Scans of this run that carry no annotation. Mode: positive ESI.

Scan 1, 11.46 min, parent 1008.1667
STRONG, 25-100%: 1008.1655	309.2843
WEAK, 0-25%: 1006.1758	1005.6809	1005.1876	973.1487	929.1136	613.3517	569.4097	310.2878	283.2648	177.1147	133.0893	89.0621

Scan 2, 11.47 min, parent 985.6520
STRONG, 25-100%: 985.6509	309.2836
WEAK, 0-25%: 983.6782	983.1779	437.2407	310.2882	283.2699	265.2565	133.0892

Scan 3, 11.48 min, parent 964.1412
STRONG, 25-100%: 964.1390	309.2845
WEAK, 0-25%: 962.1790	961.6778	961.1710	960.6720	960.1556	959.6468	884.5983	481.2710	437.2375	393.2162	311.2888	310.2859	283.2711	265.2579	133.0889

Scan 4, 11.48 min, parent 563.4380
STRONG, 25-100%: 563.4385
WEAK, 0-25%: 561.4601	561.4056	561.3273	515.3228	475.3897	425.3716	419.3182	397.3359	391.2950	321.2121	313.2402	310.3142	299.2289	271.1977

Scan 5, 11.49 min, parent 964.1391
STRONG, 25-100%: 964.1390	309.2836
WEAK, 0-25%: 962.1787	961.6793	961.1755	960.6704	960.1513	569.3233	481.2721	310.2864	265.2563	133.0916

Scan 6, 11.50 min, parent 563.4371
STRONG, 25-100%: 563.4387
WEAK, 0-25%: 561.4645	561.4067	561.3337	475.3933	453.4021	447.3528	439.3958	411.3545	397.3375	369.3063	313.2518	307.1880	299.2282	293.1785	285.2139	282.2834	271.1930	264.2716	127.1179

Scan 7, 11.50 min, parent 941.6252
STRONG, 25-100%: 941.6222	309.2838
WEAK, 0-25%: 939.6395	939.1430	481.2693	437.2440	393.2153	311.2903	310.2875	283.2710	265.2594	177.1130	133.0878	89.0621

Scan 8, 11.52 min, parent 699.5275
STRONG, 25-100%: 699.5284
WEAK, 0-25%: 697.4792	697.1505	696.8145	613.4850	612.4755	611.4730	590.4991	589.4932	573.4944	446.3095	445.3011	444.2891	443.2853	419.2763	411.3597	409.3417	405.3105	385.3230	384.3222	383.3231	379.2907	319.2300	318.2238	317.2131	313.2822	293.2144	292.2012	291.1960	277.2268	263.1687	149.1357	95.0874

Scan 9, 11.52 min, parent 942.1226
STRONG, 25-100%: 942.1243	309.2841
WEAK, 0-25%: 939.6520	862.5642	525.3000	481.2709	311.2916	310.2881	265.2565	133.0891

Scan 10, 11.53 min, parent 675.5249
STRONG, 25-100%: 675.5270	673.5114
WEAK, 0-25%: 585.4622	575.5110	559.4457	532.4078	531.4088	503.3746	476.3456	475.3512	447.3162	418.2794	417.2712	383.3203	356.2893	355.2895	323.2663	322.2448	321.2463	293.2151	291.1951	265.1815	263.1628

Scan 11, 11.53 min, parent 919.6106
STRONG, 25-100%: 919.6099	309.2831
WEAK, 0-25%: 917.6375	917.1463	885.0989	525.2994	311.2904	310.2867	309.2373	265.2537	177.1113	133.0853	121.1023

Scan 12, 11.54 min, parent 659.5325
STRONG, 25-100%: 659.5318
WEAK, 0-25%: 589.4623	588.4738	551.4581	369.3080	293.2136

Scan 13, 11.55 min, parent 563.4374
STRONG, 25-100%: 563.4372
WEAK, 0-25%: 561.4058	561.3260	560.5307	476.3832	475.3840	454.4075	453.3994	391.2922	383.3242	369.3061	355.2900	321.2114	310.3094	307.1914	299.2234	293.1706	285.2068	282.2837	271.1922	155.1454	95.0859

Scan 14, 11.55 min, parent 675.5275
STRONG, 25-100%: 675.5284	673.5142
WEAK, 0-25%: 672.5040	585.4642	560.4425	559.4418	537.4528	531.4222	503.3795	475.3465	448.3216	447.3238	419.2768	384.3251	383.3196	377.2761	356.2944	355.2882	322.2444	321.2482	319.2277	295.2258	294.2159	293.2131	291.1973	263.1709	184.0791

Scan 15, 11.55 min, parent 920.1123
STRONG, 25-100%: 920.1104	309.2831
WEAK, 0-25%: 918.1424	917.6441	917.1364	885.1049	840.5744	525.3008	393.2127	310.2869	265.2554	261.1360	133.0880

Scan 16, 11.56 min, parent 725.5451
STRONG, 25-100%: 725.5439
WEAK, 0-25%: 723.8008	723.5287	723.4607	722.9942	722.4879	685.4418	659.5248	639.5098	638.4910	637.4878	563.4420	444.2889	443.2823	409.3363	405.3034	319.2300	318.2170	317.2154	289.1919	265.2557

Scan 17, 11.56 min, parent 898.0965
STRONG, 25-100%: 898.0981
WEAK, 0-25%: 896.5905	895.7364	895.6185	895.1248	863.0890	841.5491	437.2465	311.2856	310.2879	309.2827	305.1584	283.2701	265.2539	133.0904

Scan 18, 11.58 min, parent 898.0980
STRONG, 25-100%: 898.0984	309.2856
WEAK, 0-25%: 895.7396	895.6108	863.0612	819.0480	525.2903	311.2954	310.2891	309.2405	265.2501	135.1211	133.0871	109.1040

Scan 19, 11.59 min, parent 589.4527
STRONG, 25-100%: 589.4508
WEAK, 0-25%: 587.5567	587.4622	501.4100	493.4325	479.4126	307.1975	299.2289	285.2136	271.1898

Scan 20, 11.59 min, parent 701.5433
STRONG, 25-100%: 701.5454	699.5285
WEAK, 0-25%: 699.3830	698.9578	698.4423	613.4937	612.4701	611.4786	585.4634	443.2830	410.3407	409.3392	319.2317	318.2239	317.2155	293.2123	291.1969	289.1841

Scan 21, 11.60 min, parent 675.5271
STRONG, 25-100%: 675.5272
WEAK, 0-25%: 673.5129	589.4818	588.4788	587.4742	566.4901	565.4917	561.4508	560.4449	559.4431	449.3307	448.3174	447.3156	425.3322	420.2898	419.2796	409.3375	405.3018	397.2992	384.3244	383.3226	377.2728	356.2952	355.2903	323.2595	322.2492	321.2452	299.2635	294.2158	293.2134	265.1864	263.1667	211.2086	109.1035	95.0882

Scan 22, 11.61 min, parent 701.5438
STRONG, 25-100%: 701.5438	699.5266
WEAK, 0-25%: 699.3830	698.9590	698.4661	640.4990	614.5050	613.4858	611.4728	585.4595	529.3964	447.3133	445.3003	419.2852	409.3373	383.3212	321.2435	319.2313	317.2127	293.2115	291.2019	289.1775	135.1191

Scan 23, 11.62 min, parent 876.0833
STRONG, 25-100%: 876.0837
WEAK, 0-25%: 874.1207	874.0805	873.6075	873.0954	872.5967	865.0875	833.5715	310.2906	309.2833	265.2595	89.0606

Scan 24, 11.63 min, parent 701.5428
STRONG, 25-100%: 701.5435
WEAK, 0-25%: 699.5269	698.9670	698.5336	698.4628	615.4846	614.4884	613.4922	613.4409	592.5061	591.5047	587.4662	586.4579	565.4973	557.4296	529.3964	473.3363	448.3160	447.3136	445.3008	419.2832	411.3579	410.3373	409.3371	397.3052	383.3221	381.3012	322.2518	321.2449	320.2346	319.2284	317.2173	294.2170	293.2141	291.1944	289.1773

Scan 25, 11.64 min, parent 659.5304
STRONG, 25-100%: 659.5319
WEAK, 0-25%: 657.4517	656.9511	656.4229	590.4583	589.4542	496.8390	467.3138	438.3008	384.3268	382.3059	356.2881	355.2839	322.2108	279.1955	117.0923	87.0495

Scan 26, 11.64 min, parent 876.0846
STRONG, 25-100%: 876.0836
WEAK, 0-25%: 874.5723	874.1173	873.5885	873.0872	872.6047	805.5892	701.5026	525.2895	393.2162	310.2853	309.2845	305.9892	265.2567	133.0957

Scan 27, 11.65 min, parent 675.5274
STRONG, 25-100%: 675.5271
WEAK, 0-25%: 673.5095	590.4924	589.4875	588.4758	587.4730	567.5060	566.4965	565.4913	559.4434	549.5003	447.3155	421.2980	420.2862	419.2830	405.3047	397.3024	384.3259	383.3216	381.3041	356.2963	355.2905	323.2627	322.2492	321.2451	295.2285	294.2170	293.2137	271.2306	265.1826	239.2418

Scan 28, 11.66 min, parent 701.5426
STRONG, 25-100%: 701.5436
WEAK, 0-25%: 699.5292	698.4578	615.4902	614.4970	613.4910	591.5083	586.4623	585.4623	474.3362	473.3345	431.3210	420.2874	419.2824	410.3427	409.3371	397.3026	383.3220	381.3060	321.2455	319.2310	317.2145	294.2140	293.2123	271.2310

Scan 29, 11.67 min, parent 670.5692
STRONG, 25-100%: 668.1324	667.7975	667.4589	383.3221	293.2141
WEAK, 0-25%: 668.7998	668.4641	667.1108	666.7893	587.4745	567.5146	566.4984	565.4923	550.5013	549.4958	425.3336	419.2820	411.3543	409.3383	398.3052	397.3007	384.3237	381.3070	355.2902	321.2453	271.2297	265.1824	225.2267	211.2126	121.0994

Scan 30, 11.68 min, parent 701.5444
STRONG, 25-100%: 701.5430
WEAK, 0-25%: 699.5238	698.4631	615.5028	614.4957	613.4899	592.5089	591.4992	585.4530	575.5089	473.3284	431.3225	421.2932	420.2872	419.2833	410.3415	409.3378	399.3108	397.3024	384.3261	383.3202	381.3076	321.2470	320.2334	319.2307	317.2159	295.2314	294.2177	293.2130	265.2604	149.1333	135.1210

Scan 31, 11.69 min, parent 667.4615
STRONG, 25-100%: 667.4631
WEAK, 0-25%: 651.7816	651.4385	566.4991	565.4926	549.4921	510.3339	496.3368	467.3167	452.2834	447.3060	438.2979	425.3338	409.7791	409.3387	409.2725	397.3029	389.2528	383.3214	381.3066	380.2459	356.2921	355.2909	351.2334	309.2835	300.2930	271.2281	225.2287

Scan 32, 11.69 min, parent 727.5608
STRONG, 25-100%: 727.5584
WEAK, 0-25%: 725.5421	685.4463	640.5106	639.5054	612.4774	611.4750	449.3194	448.3081	447.3167	443.2891	425.3267	409.3379	407.3178	322.2503	321.2456	319.2332	317.2086	293.2109	184.0766	95.0916

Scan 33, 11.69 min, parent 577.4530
STRONG, 25-100%: 577.4525
WEAK, 0-25%: 575.4254	461.3709	440.3939	439.3913	434.3383	433.3372	412.3575	411.3537	405.3009	384.3249	383.3220	377.2720	355.2915	349.2466	327.2574	282.3205	211.2097	183.1759	155.1469	127.1140	109.1033

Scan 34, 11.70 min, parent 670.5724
STRONG, 25-100%: 668.4684	668.1326	667.7966	667.4620	383.3207
WEAK, 0-25%: 668.7988	667.1110	587.4729	566.4914	565.4942	549.4968	447.3197	419.2878	409.3382	397.2995	384.3263	381.3071	355.2899	321.2460	293.2148	95.0889

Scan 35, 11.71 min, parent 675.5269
STRONG, 25-100%: 675.5268
WEAK, 0-25%: 673.5153	591.5078	590.4857	589.4907	588.4800	587.4758	567.5035	565.4887	559.4471	550.5010	549.4973	449.3361	448.3203	447.3177	421.2993	420.2874	419.2841	409.3354	399.3198	384.3294	383.3242	381.3093	356.2937	355.2908	323.2556	322.2493	321.2442	295.2312	294.2133	293.2107	265.1824	239.2407	211.2104	121.1068	97.1038

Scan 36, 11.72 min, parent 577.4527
STRONG, 25-100%: 577.4520
WEAK, 0-25%: 575.4320	462.3721	461.3735	440.3901	439.3830	434.3381	433.3351	412.3581	411.3546	405.3055	384.3272	383.3206	378.2785	377.2728	356.2920	355.2922	350.2475	349.2389	328.2637	327.2583	321.2063	300.2247	299.2240	211.2116	183.1748	155.1470	127.1139	99.0810	95.0888

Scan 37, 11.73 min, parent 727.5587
STRONG, 25-100%: 727.5567	725.5445
WEAK, 0-25%: 725.4706	687.4454	686.4468	685.4474	639.4958	449.3273	447.3108	409.3334	407.3176	321.2454	319.2265

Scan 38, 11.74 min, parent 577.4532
STRONG, 25-100%: 577.4532
WEAK, 0-25%: 463.3776	462.3705	461.3664	441.3986	440.3893	439.3841	434.3397	433.3374	413.3478	412.3585	411.3525	406.3071	405.3044	384.3234	383.3207	377.2700	356.2978	355.2904	350.2413	349.2419	328.2631	327.2599	321.2081	300.2271	299.2269	239.2424	211.2095	155.1459	139.0740	137.1360	127.1148	109.1037	99.0826	95.0864	85.1028

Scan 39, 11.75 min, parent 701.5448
STRONG, 25-100%: 701.5435
WEAK, 0-25%: 699.5297	699.4881	698.9590	698.4616	615.4937	614.4877	613.4904	592.5045	591.5081	585.4574	577.4508	575.5114	473.3369	447.3066	446.3005	445.3003	423.3154	421.2974	419.2827	410.3432	409.3364	405.3047	384.3283	383.3219	381.3080	321.2438	320.2324	319.2285	294.2164	293.2123	279.2362	265.1846	95.0872

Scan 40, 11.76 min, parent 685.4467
STRONG, 25-100%: 685.4457
WEAK, 0-25%: 683.5342	609.4102	608.4001	553.3480

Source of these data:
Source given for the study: food metagenome
MS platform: maXis
Preparation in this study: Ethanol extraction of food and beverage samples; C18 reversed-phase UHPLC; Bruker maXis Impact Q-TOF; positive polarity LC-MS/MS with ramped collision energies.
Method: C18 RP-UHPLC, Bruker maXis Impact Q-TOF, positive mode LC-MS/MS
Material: food and beverage
Extract: ethanol
Dataset: Global Foodomics dataset 3500
Keywords: food
